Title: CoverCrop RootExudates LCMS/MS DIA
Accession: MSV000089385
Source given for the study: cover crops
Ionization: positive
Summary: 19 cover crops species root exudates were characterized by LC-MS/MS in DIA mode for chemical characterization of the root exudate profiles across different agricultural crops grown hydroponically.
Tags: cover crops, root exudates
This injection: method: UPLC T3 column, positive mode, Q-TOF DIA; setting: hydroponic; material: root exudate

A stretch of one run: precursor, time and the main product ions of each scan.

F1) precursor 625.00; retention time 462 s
77.039:8 105.034:30 128.062:7 141.070:8 154.078:7 169.101:7 300.269:8 329.137:100 330.140:24 399.199:14

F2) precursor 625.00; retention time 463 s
77.039:8 105.034:29 128.062:6 141.070:8 153.070:6 154.078:7 169.101:7 329.137:100 330.139:16 399.200:8

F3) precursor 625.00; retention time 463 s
77.039:7 105.034:25 128.063:6 141.071:8 153.070:6 154.078:6 169.102:6 329.137:100 330.139:16 399.200:5

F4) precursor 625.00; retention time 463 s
77.039:6 105.034:24 115.055:4 128.062:6 141.070:8 153.070:6 154.078:7 169.102:6 329.137:100 330.140:15

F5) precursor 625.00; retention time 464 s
77.039:6 105.034:23 128.062:6 141.070:7 153.070:5 154.077:6 169.101:6 300.269:4 329.136:100 330.139:15

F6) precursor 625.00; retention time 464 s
77.039:10 105.034:37 128.062:10 141.070:12 153.070:9 154.078:11 169.101:9 329.137:100 330.140:25 399.199:8

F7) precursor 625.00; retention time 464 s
77.039:8 105.034:32 128.062:8 141.070:11 154.078:9 169.101:9 300.269:9 329.137:100 330.140:21 399.199:14

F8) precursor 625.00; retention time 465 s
105.034:28 128.062:8 141.070:10 154.078:8 169.101:8 300.269:14 312.269:8 329.136:100 330.140:19 399.199:23

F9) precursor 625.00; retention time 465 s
105.034:26 128.062:8 141.070:10 169.101:8 300.269:24 312.269:16 329.137:100 330.140:17 399.199:37 425.179:10

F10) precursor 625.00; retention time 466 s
105.034:24 288.269:19 300.269:53 302.296:27 312.269:38 313.143:16 329.137:100 399.200:66 407.208:16 425.179:35

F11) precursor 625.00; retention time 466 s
219.175:46 279.095:30 288.269:34 300.269:100 302.302:86 312.269:64 313.143:33 329.137:69 399.200:72 425.179:82

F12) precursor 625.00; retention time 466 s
219.175:33 279.095:20 288.269:23 300.269:66 302.304:100 312.269:44 313.143:26 329.137:23 399.199:35 425.179:52

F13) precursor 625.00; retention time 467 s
219.175:23 288.269:19 300.269:55 302.305:100 312.269:34 313.142:23 329.137:22 397.184:18 399.199:23 425.179:35

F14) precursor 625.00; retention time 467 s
279.095:22 288.269:24 300.269:70 302.304:100 312.269:45 313.143:30 329.137:60 387.159:29 399.199:22 425.179:27

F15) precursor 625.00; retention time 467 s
105.034:20 155.086:19 288.270:16 300.269:48 302.304:43 312.269:29 313.143:16 329.137:100 330.140:18 387.158:23

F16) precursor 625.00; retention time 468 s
105.034:20 155.085:20 289.115:12 300.269:27 302.300:12 312.269:16 329.137:100 330.140:19 387.158:13 423.200:12

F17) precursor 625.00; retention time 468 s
105.034:22 129.070:13 153.070:12 155.086:23 289.115:21 295.132:12 300.269:19 312.269:12 329.136:100 330.140:19

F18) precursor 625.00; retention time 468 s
105.034:25 128.062:12 129.070:13 153.070:13 155.086:25 289.115:28 295.132:16 300.269:18 329.137:100 330.140:18

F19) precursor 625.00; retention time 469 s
105.034:25 128.062:12 129.070:13 153.070:13 155.086:26 289.115:34 295.133:20 300.269:19 329.137:100 330.140:18

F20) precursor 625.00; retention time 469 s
105.034:25 155.085:24 268.264:31 289.115:47 295.132:27 300.269:23 312.268:15 329.136:100 330.140:19 567.274:16

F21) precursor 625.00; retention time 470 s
105.034:25 155.085:23 268.264:73 289.115:80 295.133:47 300.269:38 312.269:25 329.136:100 425.179:33 567.275:27

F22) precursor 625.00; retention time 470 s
268.264:98 289.115:100 295.132:60 300.269:50 302.286:28 312.270:35 314.284:32 329.137:67 425.179:43 567.274:36

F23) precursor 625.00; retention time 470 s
268.264:76 289.115:100 295.132:58 300.269:52 302.285:35 312.269:37 314.284:34 329.137:36 425.179:36 567.275:36

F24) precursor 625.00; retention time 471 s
268.263:44 289.115:100 295.132:60 300.269:53 302.285:38 312.269:41 314.284:39 329.137:34 425.180:25 567.274:34

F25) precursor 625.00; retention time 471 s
279.094:27 289.115:100 295.132:62 300.269:67 302.284:37 312.269:46 314.284:44 329.136:82 567.275:31 597.325:27

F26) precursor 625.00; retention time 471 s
128.062:17 155.086:24 289.115:44 295.132:31 300.269:36 302.284:19 312.269:27 314.285:27 329.137:100 330.140:18

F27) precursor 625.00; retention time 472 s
128.062:15 155.086:25 159.044:17 289.115:24 295.132:17 300.269:22 312.269:15 314.284:16 329.136:100 330.139:18

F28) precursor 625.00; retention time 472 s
115.055:13 128.062:14 129.069:13 153.070:15 155.086:25 159.044:17 289.115:15 300.268:16 329.136:100 330.140:18

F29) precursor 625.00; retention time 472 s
115.055:12 128.062:14 129.070:14 153.070:14 155.086:23 159.045:17 300.269:15 314.285:12 329.136:100 330.140:18

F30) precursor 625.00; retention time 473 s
128.062:15 129.070:15 155.086:25 159.044:16 300.269:20 312.269:14 314.284:17 329.136:100 330.139:17 409.184:22
